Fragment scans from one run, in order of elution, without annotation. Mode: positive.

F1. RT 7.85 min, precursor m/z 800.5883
146.9848[0.622] 184.0752[0.511] 236.1500[0.555] 456.3662[0.172] 474.3773[1.000]
475.3821[0.258] 599.5032[0.191] 621.4854[0.619] 628.4745[0.154] 638.4960[0.183]
640.4774[0.597] 641.4837[0.203] 654.4941[0.233] 732.5776[0.291] 733.5823[0.141]
745.4811[0.321] 748.5710[0.323] 749.5737[0.238]

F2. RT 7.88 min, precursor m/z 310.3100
97.0671[0.734] 97.1080[0.785] 100.0799[0.448] 107.0895[0.411] 109.1063[0.715]
113.0892[0.472] 114.0996[0.799] 121.1070[0.935] 135.1202[0.851] 142.1246[0.402]
149.1369[0.514] 150.1415[0.538] 184.1747[0.435] 237.2214[0.430] 268.3010[0.930]
275.2766[0.421] 293.2847[0.986] 310.3058[1.000]

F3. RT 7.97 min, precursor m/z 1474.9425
184.0757[0.220] 575.5023[0.246] 576.5131[0.063] 716.5219[0.166] 717.5317[0.055]
751.4742[0.023] 756.5582[0.099] 757.5558[0.039] 758.5477[0.027] 760.5017[0.021]
760.5813[0.037] 761.5954[0.025] 782.5763[0.168] 783.5767[0.107] 784.5759[0.021]
786.6017[0.020] 804.5652[0.025] 1474.9469[1.000]

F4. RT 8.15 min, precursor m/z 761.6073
184.0754[1.000] 185.0789[0.080] 236.1510[0.087] 239.2386[0.041] 263.2381[0.047]
313.2729[0.040] 337.2709[0.041] 350.2677[0.043] 480.3681[0.053] 498.3794[0.301]
499.3813[0.097] 500.3922[0.052] 575.5035[0.588] 576.5080[0.238] 577.5136[0.058]
671.5226[0.066] 672.5248[0.048] 761.6134[0.204]

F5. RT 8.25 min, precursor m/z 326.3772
95.0920[0.039] 98.1149[0.039] 150.1347[0.025] 202.1076[0.028] 214.2200[0.035]
225.0722[0.026] 284.3304[0.098] 306.3218[0.051] 324.3220[0.095] 326.3754[1.000]

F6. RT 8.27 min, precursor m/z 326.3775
144.0966[0.028] 155.1772[0.033] 159.0888[0.030] 194.1927[0.040] 196.2017[0.026]
220.2060[0.028] 239.1127[0.038] 283.1506[0.027] 284.3326[0.259] 307.3204[0.031]
324.3257[0.314] 326.3762[1.000]

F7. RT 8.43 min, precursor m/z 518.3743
249.0668[0.054] 305.1302[0.274] 306.1339[0.046] 361.1914[1.000] 362.1954[0.213]
363.1984[0.032] 417.2534[0.425] 418.2577[0.099] 473.3167[0.141] 474.3200[0.041]

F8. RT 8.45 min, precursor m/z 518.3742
249.0681[0.107] 270.3092[0.027] 305.1299[0.325] 306.1319[0.072] 361.1915[1.000]
362.1959[0.179] 363.2034[0.033] 417.2540[0.386] 418.2567[0.076] 473.3172[0.134]
474.3207[0.045]

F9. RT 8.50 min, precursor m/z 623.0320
287.9498[0.059] 289.9424[0.071] 331.9518[0.104] 333.9470[0.052] 351.9581[0.100]
353.9514[0.049] 393.9681[0.226] 413.9767[0.123] 415.9695[0.129] 455.9862[0.197]
457.9828[0.058] 475.9928[0.188] 477.9884[0.416] 540.0046[0.972] 541.0050[0.132]
558.0161[0.302] 620.7062[0.384] 623.0324[1.000]

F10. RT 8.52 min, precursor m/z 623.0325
287.9497[0.056] 289.9454[0.066] 311.9435[0.048] 331.9511[0.087] 351.9599[0.090]
393.9706[0.216] 395.9671[0.047] 413.9756[0.157] 415.9700[0.144] 455.9867[0.218]
457.9821[0.063] 475.9912[0.234] 477.9890[0.377] 540.0051[1.000] 541.0092[0.092]
558.0146[0.288] 620.7053[0.437] 623.0318[0.996]

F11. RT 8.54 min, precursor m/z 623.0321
289.9423[0.065] 331.9533[0.091] 351.9594[0.079] 353.9600[0.055] 393.9689[0.230]
395.9663[0.054] 413.9753[0.145] 415.9726[0.163] 455.9894[0.150] 457.9797[0.056]
475.9918[0.251] 477.9894[0.425] 478.9854[0.063] 540.0042[1.000] 541.0085[0.126]
558.0181[0.348] 620.7087[0.409] 623.0327[0.921]

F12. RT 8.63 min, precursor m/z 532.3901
263.0846[0.070] 284.3299[0.143] 319.1439[0.288] 320.1469[0.062] 375.2065[1.000]
376.2125[0.204] 431.2691[0.352] 432.2696[0.078] 487.3319[0.150] 488.3340[0.022]

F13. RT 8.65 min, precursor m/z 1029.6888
317.2076[0.226] 333.2040[0.327] 335.2195[0.244] 571.3566[0.236] 587.3498[0.257]
629.3685[0.392] 643.3767[0.266] 644.3967[0.203] 669.3881[0.244] 701.4629[0.260]
741.4424[0.256] 755.4666[0.292] 781.4852[0.211] 813.4753[0.206] 869.5803[0.202]
941.5977[0.761] 942.6083[0.368] 1029.6897[1.000]

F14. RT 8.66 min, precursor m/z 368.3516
123.1208[0.087] 125.0030[0.076] 184.0705[0.121] 208.2068[0.109] 280.3045[0.182]
281.3029[0.083] 282.3145[0.570] 283.3171[0.136] 296.3311[0.201] 297.3397[0.117]
298.3122[0.403] 308.3296[0.229] 312.3265[1.000] 338.3416[0.235] 348.3226[0.081]
352.3971[0.125] 366.4073[0.531] 368.3505[0.999]

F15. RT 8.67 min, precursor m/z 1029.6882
333.2060[0.300] 557.3414[0.293] 573.3378[0.251] 587.3625[0.314] 589.3485[0.239]
627.3754[0.260] 629.3676[0.585] 669.3512[0.242] 723.4390[0.239] 741.4597[0.296]
742.4501[0.266] 755.4712[0.500] 813.4739[0.500] 814.4794[0.327] 901.5715[0.417]
941.5941[0.561] 942.6032[0.285] 1029.6829[1.000]

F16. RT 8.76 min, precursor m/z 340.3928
114.0970[0.008] 338.3411[0.119] 340.3925[1.000]

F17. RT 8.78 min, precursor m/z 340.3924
102.0948[0.011] 107.0897[0.006] 130.1283[0.007] 142.1249[0.008] 298.3100[0.006]
338.3415[0.201] 340.3918[1.000]

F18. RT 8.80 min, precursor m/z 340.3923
102.0995[0.005] 116.1114[0.012] 130.1211[0.015] 338.3413[0.132] 340.3932[1.000]

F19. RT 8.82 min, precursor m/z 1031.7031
195.1006[0.174] 263.1212[0.180] 281.1361[0.193] 319.1465[0.233] 335.2173[0.180]
449.2501[0.193] 505.2825[0.174] 557.3734[0.223] 559.3192[0.184] 573.3446[0.176]
589.3322[0.383] 867.5956[0.200] 871.5962[0.223] 872.6036[0.183] 943.6155[0.713]
944.6260[0.391] 1029.6687[0.196] 1031.7043[1.000]

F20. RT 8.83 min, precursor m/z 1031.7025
181.0487[0.266] 335.2174[0.360] 477.2491[0.275] 517.2795[0.416] 557.3411[0.256]
589.3311[0.342] 603.3508[0.262] 711.4400[0.248] 741.4798[0.261] 755.4686[0.326]
813.4775[0.300] 871.5967[0.310] 901.5664[0.289] 903.5837[0.299] 943.6203[0.822]
944.6290[0.689] 1029.6859[0.347] 1031.6964[1.000]

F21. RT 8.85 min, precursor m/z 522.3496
183.1843[0.083] 186.2224[0.081] 239.2377[0.226] 254.2814[0.133] 256.2924[0.087]
267.2668[0.381] 268.3000[1.000] 269.3078[0.108] 270.3153[0.657] 272.2948[0.086]
284.3340[0.121] 296.3339[0.960] 297.3379[0.131] 300.3293[0.083] 310.1107[0.140]
352.3943[0.113] 506.5735[0.204] 520.5796[0.687]

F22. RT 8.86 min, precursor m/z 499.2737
121.1031[0.037] 152.1143[0.060] 163.0766[0.039] 191.1845[0.037] 215.1425[0.042]
219.1761[0.296] 240.2779[0.039] 268.2982[0.040] 282.3141[0.043] 300.3277[0.149]
326.3446[0.042] 347.2986[0.046] 350.3569[0.044] 496.5645[0.181] 497.4048[0.058]
497.5508[0.108] 499.2745[1.000]

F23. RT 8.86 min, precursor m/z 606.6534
109.1003[0.021] 267.2676[0.055] 284.3330[0.023] 296.3300[0.118] 297.3301[0.031]
300.3252[0.032] 301.3288[0.016] 323.3249[0.066] 324.3347[0.030] 340.3934[0.022]
352.3904[0.091] 353.3871[0.019] 356.3762[0.033] 590.6573[0.037] 591.6595[0.021]
604.6363[0.039] 604.6680[0.042] 606.6550[1.000]

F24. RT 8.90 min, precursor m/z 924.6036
187.1323[0.175] 212.1681[0.184] 269.1847[0.348] 270.2184[0.097] 340.2589[0.290]
368.2513[1.000] 369.2520[0.173] 453.3055[0.999] 454.3048[0.413] 510.3236[0.160]
511.3345[0.104] 521.8323[0.163] 567.3464[0.203] 666.4196[0.368] 751.4673[0.481]
752.4830[0.131] 776.4948[0.103] 922.0390[0.204]

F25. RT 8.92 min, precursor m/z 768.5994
184.0744[0.957] 236.1497[0.488] 456.3679[0.182] 457.3682[0.083] 474.3779[1.000]
475.3827[0.225] 496.3556[0.085] 512.3590[0.173] 528.3849[0.091] 639.5081[0.088]
680.5121[0.169] 732.5797[0.098] 734.5909[0.615] 735.5964[0.309] 736.6012[0.072]
750.5889[0.637] 751.5921[0.349] 752.6027[0.105]

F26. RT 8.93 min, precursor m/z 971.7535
207.0971[0.184] 270.1589[0.209] 335.2169[0.187] 489.3905[0.194] 689.4995[0.542]
690.4994[0.336] 729.5316[0.390] 741.5243[0.172] 753.5223[0.325] 754.5410[0.259]
823.6083[0.286] 824.6071[0.183] 841.6152[0.838] 842.6176[0.448] 883.6667[1.000]
884.6655[0.422] 954.7450[0.173] 971.7617[0.464]

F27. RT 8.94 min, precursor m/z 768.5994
184.0747[0.592] 236.1506[0.482] 456.3658[0.172] 474.3763[1.000] 475.3778[0.232]
494.3469[0.074] 496.3599[0.069] 512.3571[0.196] 528.3840[0.070] 639.5097[0.071]
680.5095[0.145] 732.5758[0.094] 734.5897[0.447] 735.5935[0.234] 736.5996[0.080]
750.5869[0.557] 751.5895[0.303] 752.5992[0.093]

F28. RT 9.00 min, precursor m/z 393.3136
95.0518[0.099] 109.1064[0.202] 134.0992[0.412] 135.1107[0.190] 199.1471[0.098]
211.1507[0.131] 241.1633[0.104] 253.1550[0.235] 267.1751[0.211] 268.1801[1.000]
269.1889[0.220] 270.3041[0.098] 308.3143[0.100] 322.2540[0.193] 323.2630[0.237]
323.3143[0.101] 391.2052[0.170] 393.3118[0.468]

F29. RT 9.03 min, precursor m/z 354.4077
102.0978[0.024] 116.1117[0.008] 130.1254[0.009] 336.3582[0.006] 352.3561[0.006]
354.4070[1.000]

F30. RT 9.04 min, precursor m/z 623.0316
289.9413[0.060] 290.9303[0.056] 331.9493[0.096] 351.9594[0.086] 353.9556[0.061]
393.9675[0.214] 395.9713[0.057] 413.9781[0.166] 415.9655[0.147] 455.9850[0.231]
457.9828[0.056] 475.9896[0.257] 477.9874[0.346] 540.0049[0.955] 541.0057[0.117]
558.0153[0.393] 620.7054[1.000] 623.0315[0.987]

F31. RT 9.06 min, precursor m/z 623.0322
125.9966[0.053] 287.9472[0.048] 289.9419[0.067] 331.9532[0.095] 333.9484[0.055]
351.9589[0.081] 393.9689[0.255] 413.9737[0.110] 415.9746[0.106] 455.9884[0.202]
475.9912[0.239] 477.9861[0.377] 478.9812[0.052] 540.0059[0.922] 541.0061[0.109]
558.0167[0.274] 620.7064[1.000] 623.0307[0.967]

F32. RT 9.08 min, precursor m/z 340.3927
95.0894[0.019] 96.0866[0.049] 100.0817[0.033] 109.0963[0.013] 296.3258[0.018]
320.3299[0.044] 321.3345[0.050] 338.3398[0.619] 340.3925[1.000]

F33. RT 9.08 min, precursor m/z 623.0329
287.9483[0.054] 289.9402[0.062] 331.9529[0.107] 351.9604[0.080] 353.9532[0.056]
393.9710[0.209] 413.9771[0.105] 415.9713[0.098] 455.9851[0.195] 457.9807[0.056]
475.9917[0.189] 477.9878[0.367] 540.0052[0.982] 541.0105[0.100] 558.0175[0.338]
559.0173[0.063] 620.7059[1.000] 623.0321[0.964]

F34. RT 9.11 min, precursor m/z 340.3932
110.1030[0.023] 320.3298[0.077] 321.3300[0.032] 338.3408[1.000] 340.3937[0.943]

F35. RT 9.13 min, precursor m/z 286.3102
107.0639[0.054] 142.1618[0.119] 162.0712[0.051] 170.1959[0.085] 184.2081[0.059]
186.0591[0.070] 198.2231[0.320] 199.2249[0.151] 200.2394[0.049] 216.2336[0.206]
226.2579[0.052] 244.2651[0.045] 254.0941[0.053] 254.2835[1.000] 255.2885[0.255]
256.2944[0.070] 284.3220[0.088] 286.3121[0.087]

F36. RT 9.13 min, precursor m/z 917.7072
184.0755[0.500] 333.1977[0.123] 449.2941[0.143] 461.3644[0.130] 573.4825[0.129]
574.3719[0.135] 645.5154[0.121] 745.6041[0.147] 755.6285[0.178] 756.6267[0.188]
757.5985[1.000] 758.5995[0.469] 759.6085[0.257] 771.6165[0.494] 772.6094[0.267]
773.6303[0.163] 883.6996[0.351] 917.7109[0.882]

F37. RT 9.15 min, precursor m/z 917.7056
184.0755[0.402] 333.2010[0.174] 377.2592[0.124] 461.3589[0.125] 501.3498[0.170]
573.4791[0.273] 587.3858[0.116] 645.5059[0.166] 755.6119[0.214] 756.6166[0.222]
757.5991[1.000] 758.6000[0.652] 759.6133[0.167] 771.6060[0.250] 772.6190[0.224]
883.7062[0.271] 884.7066[0.121] 917.7040[0.815]

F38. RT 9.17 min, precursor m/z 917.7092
184.0756[0.232] 333.2065[0.105] 391.2821[0.071] 501.3544[0.096] 573.4839[0.163]
627.4508[0.066] 645.5084[0.127] 745.5997[0.079] 755.6190[0.169] 756.6227[0.071]
757.5951[1.000] 758.6021[0.422] 759.6117[0.159] 771.6116[0.312] 772.6318[0.092]
883.7071[0.197] 884.7010[0.079] 917.7111[0.572]

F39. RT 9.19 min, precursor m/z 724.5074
460.3590[0.124] 493.2522[0.259] 495.2637[0.159] 511.2583[0.217] 512.2629[0.149]
549.3087[0.683] 550.3144[0.338] 551.3329[0.132] 567.3224[0.318] 605.3743[1.000]
606.3804[0.327] 607.3754[0.138] 623.3833[0.292] 624.3868[0.142] 661.4390[0.782]
662.4429[0.399] 679.4506[0.331] 680.4542[0.243]

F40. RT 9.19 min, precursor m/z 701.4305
97.1061[0.014] 106.0746[0.012] 109.1047[0.018] 119.0864[0.011] 120.0901[0.012]
135.1229[0.018] 173.1325[0.013] 184.0751[0.016] 195.1365[0.011] 277.1422[0.014]
323.2096[0.012] 339.2889[0.013] 453.2137[0.011] 501.3790[0.014] 563.5004[0.026]
601.5175[0.029] 699.6222[0.013] 701.4286[1.000]

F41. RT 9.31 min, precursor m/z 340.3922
109.0959[0.019] 126.1336[0.014] 168.1736[0.015] 181.1626[0.017] 205.0967[0.019]
210.1935[0.017] 223.0989[0.014] 320.3348[0.030] 322.3449[0.037] 338.2667[0.017]
338.3408[0.273] 340.3917[1.000]

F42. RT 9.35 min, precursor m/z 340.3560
95.0888[0.007] 97.1036[0.011] 98.1075[0.008] 109.1055[0.008] 112.1200[0.012]
126.1351[0.006] 140.1478[0.007] 224.2480[0.005] 320.3318[0.007] 322.3452[0.123]
323.3492[0.027] 338.3415[0.059] 340.3560[1.000]

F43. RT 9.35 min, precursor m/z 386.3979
282.3144[0.890] 283.3180[0.158] 284.3306[0.964] 285.3328[0.203] 300.3257[1.000]
301.3283[0.140] 302.3344[0.037] 323.3293[0.020] 324.3549[0.021] 338.3799[0.054]
339.3768[0.021] 368.3886[0.184] 369.3903[0.052] 386.3985[0.058]

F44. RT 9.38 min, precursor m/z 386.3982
267.2628[0.033] 280.2988[0.034] 282.3128[0.583] 283.3189[0.089] 284.3315[1.000]
285.3325[0.243] 296.3208[0.030] 298.3058[0.025] 300.3260[0.846] 301.3283[0.113]
338.3802[0.042] 368.3888[0.167] 369.3916[0.046] 383.4455[0.039] 384.4138[0.031]

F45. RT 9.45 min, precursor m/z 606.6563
109.1128[0.015] 267.2704[0.060] 268.2658[0.023] 282.3048[0.016] 284.3321[0.027]
296.3289[0.083] 298.3130[0.020] 323.3309[0.066] 324.3335[0.016] 340.3924[0.029]
352.3931[0.084] 354.3753[0.016] 356.4034[0.019] 590.6179[0.015] 590.6622[0.032]
591.6576[0.023] 604.6412[0.034] 606.6536[1.000]

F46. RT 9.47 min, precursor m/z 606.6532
267.2690[0.044] 268.2687[0.018] 284.3324[0.033] 296.3282[0.042] 297.3333[0.014]
300.3279[0.024] 323.3301[0.088] 324.3339[0.016] 326.3815[0.017] 340.3966[0.013]
352.3515[0.013] 352.3924[0.036] 356.3924[0.015] 590.6558[0.035] 591.6613[0.015]
604.6383[0.038] 604.6865[0.019] 606.6534[1.000]

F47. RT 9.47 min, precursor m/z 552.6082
267.2654[0.192] 268.2676[0.037] 268.2980[0.032] 282.3178[0.036] 283.3283[0.028]
284.3297[0.108] 285.3306[0.027] 296.3320[0.830] 297.3346[0.156] 298.3456[0.049]
300.3259[0.118] 324.3575[0.032] 356.3906[0.083] 357.3921[0.031] 534.5987[0.119]
535.5980[0.047] 550.6260[0.987] 552.6043[1.000]

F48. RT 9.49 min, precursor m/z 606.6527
267.2668[0.099] 268.2727[0.029] 270.3133[0.016] 282.3109[0.015] 284.3234[0.019]
296.3366[0.057] 298.3166[0.010] 300.3231[0.020] 310.3104[0.027] 323.3301[0.052]
324.3255[0.014] 326.3751[0.010] 340.4042[0.022] 352.3920[0.063] 353.3891[0.013]
590.6644[0.036] 604.6697[0.056] 606.6544[1.000]

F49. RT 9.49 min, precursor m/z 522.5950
109.1033[0.013] 114.0919[0.014] 254.2809[0.015] 268.2972[0.090] 270.3145[0.058]
272.2911[0.027] 282.3152[0.026] 284.3294[0.017] 296.3307[0.126] 297.3288[0.014]
300.3191[0.016] 336.3607[0.012] 352.3538[0.012] 394.4408[0.011] 506.5645[0.025]
520.5361[0.031] 520.5865[0.085] 522.5952[1.000]

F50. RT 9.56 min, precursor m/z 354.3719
112.1184[0.005] 123.0882[0.006] 237.1127[0.006] 306.8391[0.005] 336.3634[0.006]
338.3135[0.007] 354.3734[1.000]

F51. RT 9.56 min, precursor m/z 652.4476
282.3020[0.032] 322.3419[0.036] 383.1385[0.128] 439.2014[0.393] 440.2059[0.142]
495.2631[1.000] 496.2667[0.296] 497.2706[0.068] 551.3265[0.688] 552.3276[0.290]
553.3295[0.107] 607.3894[0.340] 608.3877[0.159] 609.3915[0.046] 648.7357[0.122]
649.7382[0.532] 650.6737[0.082] 650.7369[0.162]

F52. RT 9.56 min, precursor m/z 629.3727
109.1045[0.040] 167.0656[0.024] 168.0907[0.024] 223.0643[0.029] 231.1954[0.026]
568.2338[0.029] 589.6459[0.025] 626.7000[0.045] 627.5500[0.049] 629.3761[1.000]

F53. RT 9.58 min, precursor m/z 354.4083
97.1107[0.007] 294.2943[0.005] 338.3708[0.009] 354.4079[1.000]

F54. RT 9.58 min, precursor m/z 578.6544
267.2691[0.088] 268.3043[0.022] 270.2855[0.023] 270.3135[0.083] 282.3065[0.041]
284.3265[0.028] 295.2939[0.042] 296.2972[0.026] 296.3272[0.077] 298.3470[0.026]
300.3240[0.105] 323.3322[0.041] 324.3581[0.057] 326.3804[0.039] 352.3921[0.035]
562.6240[0.075] 576.6326[0.156] 578.6521[1.000]

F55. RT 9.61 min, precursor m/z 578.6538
268.2769[0.046] 268.2980[0.046] 270.3138[0.082] 282.3155[0.029] 284.3422[0.035]
295.2834[0.031] 296.3321[0.069] 297.3385[0.027] 300.3263[0.142] 323.3383[0.037]
324.3541[0.043] 326.3798[0.072] 339.3826[0.032] 352.3912[0.042] 562.6213[0.036]
562.6514[0.032] 576.6395[0.122] 578.6522[1.000]

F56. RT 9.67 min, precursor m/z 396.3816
114.1363[0.023] 244.2620[0.202] 254.2846[0.041] 272.2946[0.064] 282.3182[0.058]
308.3187[0.024] 310.3453[1.000] 311.3521[0.238] 326.3791[0.029] 328.3593[0.057]
340.3628[0.025] 342.3654[0.030] 352.3570[0.042] 354.3723[0.200] 355.3747[0.078]
394.3132[0.025] 394.4001[0.328] 396.3849[0.036]

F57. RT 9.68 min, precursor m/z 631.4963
362.1891[0.037] 418.2511[0.200] 419.2517[0.044] 474.3115[1.000] 475.3143[0.271]
476.3195[0.049] 530.3740[0.623] 531.3770[0.180] 532.3859[0.028] 586.4395[0.323]
587.4396[0.100] 588.4409[0.030]

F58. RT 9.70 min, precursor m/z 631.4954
137.1021[0.045] 282.1631[0.037] 324.2195[0.042] 326.3811[0.068] 363.1933[0.050]
398.2874[0.039] 418.2494[0.263] 419.2499[0.044] 474.3094[1.000] 475.3167[0.341]
476.3222[0.064] 530.3021[0.042] 530.3748[0.755] 531.3796[0.218] 532.3742[0.043]
586.4401[0.505] 587.4418[0.140] 629.5398[0.053]

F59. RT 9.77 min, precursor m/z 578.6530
267.2685[0.049] 268.3044[0.069] 269.3115[0.034] 270.3146[0.146] 272.2943[0.033]
282.3175[0.036] 295.3008[0.067] 296.3354[0.071] 300.3224[0.120] 323.3306[0.051]
326.3804[0.107] 340.3991[0.034] 352.4035[0.035] 353.3943[0.038] 562.6193[0.089]
563.6475[0.042] 576.6389[0.213] 578.6451[1.000]

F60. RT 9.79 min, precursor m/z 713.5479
236.1449[0.021] 378.3193[0.022] 433.3065[1.000] 434.3121[0.320] 435.3117[0.080]
474.3906[0.033] 475.3805[0.021] 497.2751[0.034] 710.5950[0.061] 711.6033[0.037]
713.5487[0.337]

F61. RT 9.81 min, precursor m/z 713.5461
433.3058[1.000] 434.3090[0.281] 435.3135[0.039] 474.3753[0.029] 695.5464[0.022]
710.5893[0.023] 711.5963[0.025] 713.5464[0.406]

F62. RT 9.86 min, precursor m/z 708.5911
157.1001[0.080] 159.1181[0.083] 173.1028[0.101] 175.1175[0.130] 300.3268[0.076]
377.3189[1.000] 378.3219[0.313] 393.3108[0.070] 394.3235[0.081] 433.3060[0.286]
439.2040[0.152] 495.2651[0.212] 496.2659[0.082] 551.3266[0.339] 552.3359[0.076]
607.3944[0.190] 608.3986[0.111] 663.4478[0.076]

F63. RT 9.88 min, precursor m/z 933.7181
335.2169[0.323] 485.3552[0.354] 501.3569[0.115] 624.4216[0.110] 635.4532[0.128]
636.4706[0.123] 653.4749[0.210] 680.4938[0.130] 681.4987[0.169] 764.5937[0.243]
793.6058[0.138] 794.6121[0.108] 845.6324[1.000] 846.6264[0.405] 847.6324[0.184]
915.6994[0.266] 916.6994[0.235] 933.7289[0.542]

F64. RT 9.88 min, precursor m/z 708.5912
107.0900[0.073] 157.1028[0.123] 159.1211[0.119] 175.1137[0.068] 377.3192[1.000]
378.3210[0.454] 379.3286[0.079] 433.3082[0.315] 439.2005[0.176] 440.2058[0.072]
474.3786[0.081] 495.2662[0.403] 496.2671[0.153] 551.3277[0.349] 552.3342[0.140]
607.3933[0.367] 608.3889[0.097] 663.4545[0.092]

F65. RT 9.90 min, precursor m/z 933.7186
317.2070[0.182] 335.2161[0.260] 401.2660[0.101] 473.2822[0.094] 485.3554[0.151]
553.3827[0.098] 565.3841[0.156] 635.4602[0.101] 653.4708[0.237] 680.5112[0.115]
763.5784[0.098] 804.6168[0.120] 845.6292[1.000] 846.6307[0.536] 847.6309[0.156]
915.7134[0.499] 916.7100[0.301] 933.7161[0.486]

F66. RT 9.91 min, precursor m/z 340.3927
114.1349[0.061] 170.1886[0.066] 186.1836[0.048] 282.3223[0.063] 338.3401[0.054]
340.3930[1.000]

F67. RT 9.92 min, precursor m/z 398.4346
146.0947[0.050] 244.2686[0.152] 245.2674[0.058] 272.2947[0.114] 282.3196[0.339]
283.3177[0.095] 284.3278[0.083] 296.3243[0.109] 300.3236[1.000] 301.3301[0.218]
302.3351[0.057] 310.3430[0.260] 311.3517[0.083] 328.3093[0.073] 328.3527[0.484]
329.3471[0.062] 352.3578[0.072] 396.4539[0.165]

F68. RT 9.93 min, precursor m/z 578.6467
102.1347[0.032] 239.2379[0.064] 267.2726[0.066] 268.3024[0.083] 270.3144[0.134]
271.3212[0.046] 295.3019[0.073] 296.3269[0.123] 300.3244[0.209] 301.3264[0.042]
323.3312[0.047] 324.3616[0.076] 326.3726[0.057] 327.3870[0.033] 562.5811[0.040]
562.6258[0.049] 576.6400[0.243] 578.6542[1.000]

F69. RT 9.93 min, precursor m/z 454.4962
129.1496[0.034] 187.0168[0.033] 218.2448[0.033] 282.3153[0.089] 300.3250[1.000]
301.3275[0.218] 338.3789[0.064] 342.2947[0.035] 356.3402[0.048] 356.3854[0.125]
357.3812[0.032] 367.4206[0.027] 452.5246[0.088]

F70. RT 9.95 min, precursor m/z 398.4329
97.1080[0.056] 244.2626[0.103] 254.2789[0.055] 280.1585[0.042] 282.3171[0.106]
284.2948[0.044] 300.3237[1.000] 300.7322[0.044] 301.1991[0.044] 301.3347[0.223]
302.3302[0.061] 310.3477[0.117] 312.3311[0.049] 328.3562[0.611] 329.3630[0.104]
338.3746[0.046] 396.4004[0.043] 396.4573[0.183]

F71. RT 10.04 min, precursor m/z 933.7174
335.2177[0.334] 621.4857[0.168] 635.4645[0.156] 653.4717[0.321] 654.4895[0.162]
680.5027[0.251] 693.5193[0.151] 763.5829[0.161] 764.5896[0.193] 793.5939[0.189]
803.6113[0.196] 804.6304[0.430] 845.6265[1.000] 846.6284[0.756] 847.6356[0.222]
915.7089[0.460] 916.7195[0.254] 933.7191[0.610]

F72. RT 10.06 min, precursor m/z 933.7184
335.2205[0.278] 485.3554[0.130] 565.3854[0.128] 621.4816[0.139] 635.4692[0.132]
653.4733[0.217] 654.4738[0.140] 680.4955[0.158] 764.5949[0.201] 765.5919[0.126]
804.6252[0.198] 805.6290[0.151] 845.6259[1.000] 846.6354[0.605] 847.6366[0.280]
915.7050[0.401] 916.7101[0.321] 933.7184[0.675]

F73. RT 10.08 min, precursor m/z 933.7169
335.2181[0.255] 565.3867[0.154] 621.4821[0.146] 653.4792[0.243] 680.4927[0.162]
681.4995[0.141] 693.4993[0.157] 764.5953[0.248] 793.5872[0.163] 804.6240[0.252]
805.6263[0.163] 845.6294[1.000] 846.6339[0.679] 847.6333[0.155] 915.7092[0.385]
916.7112[0.270] 917.7096[0.141] 933.7192[0.622]

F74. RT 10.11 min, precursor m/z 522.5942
95.0928[0.014] 256.2979[0.025] 267.2787[0.017] 268.2948[0.044] 269.2999[0.019]
270.3165[0.083] 271.3176[0.031] 272.2997[0.022] 274.3335[0.013] 282.3139[0.017]
284.3295[0.018] 285.3446[0.013] 296.3296[0.065] 328.3541[0.040] 453.9351[0.013]
506.5471[0.013] 520.5793[0.070] 522.5936[1.000]

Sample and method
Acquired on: impact
Run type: blank
Dataset: Trachymyrmex septentrionalis fungus garden colonized with Trichoderma sp JKS1879 JKS1921 and JKS1884
